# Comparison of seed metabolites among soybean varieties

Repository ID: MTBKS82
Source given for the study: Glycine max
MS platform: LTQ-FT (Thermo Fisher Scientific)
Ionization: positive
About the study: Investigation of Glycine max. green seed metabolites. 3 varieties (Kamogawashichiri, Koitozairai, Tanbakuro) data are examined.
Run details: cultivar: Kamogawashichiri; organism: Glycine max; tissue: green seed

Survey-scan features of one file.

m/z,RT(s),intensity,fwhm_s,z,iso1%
391.284,1552,2.0e3,98,-,-
1494.733,1552,1.7e3,71,-,-
188.017,1552,1.1e3,54,-,-
1161.571,1555,4.5e3,11,1,51
1380.656,1555,1.7e3,16,-,-
626.279,1555,1.5e3,22,-,-
1119.645,1555,1.4e3,14,-,-
198.185,1555,1.2e3,28,-,-
236.184,1558,1.8e3,39,-,-
1118.549,1558,8.8e2,33,-,-
377.041,1561,2.4e3,63,-,-
376.032,1561,2.1e3,288,-,-
1101.831,1561,1.3e3,57,-,-
698.794,1564,3.7e3,11,-,-
810.827,1564,1.8e3,52,-,-
304.641,1564,1.4e3,112,-,-
1416.652,1567,3.0e3,20,-,-
249.206,1567,2.2e3,22,-,-
810.396,1567,1.6e3,47,-,-
810.850,1567,1.4e3,71,-,-
719.296,1569,4.7e3,11,2,67
1107.433,1569,3.8e3,8,-,-
1110.523,1569,2.0e3,11,-,-
609.242,1569,1.6e3,8,-,-
188.017,1569,1.0e3,79,-,-
899.500,1575,6.7e3,11,-,-
811.919,1575,2.5e3,136,-,-
540.947,1577,3.4e3,41,-,-
1101.748,1577,2.4e3,85,-,-
1119.781,1577,1.7e3,73,-,-
1132.742,1577,1.4e3,55,-,-
382.029,1577,9.1e2,19,-,-
810.395,1580,1.9e3,158,-,-
1119.817,1580,1.3e3,84,-,-
1379.652,1583,7.5e3,11,-,-
959.523,1583,3.7e3,8,-,-
378.016,1583,2.1e3,22,-,-
690.295,1583,2.1e3,11,-,-
1141.661,1583,1.7e3,85,-,-
379.032,1583,9.5e2,24,-,-
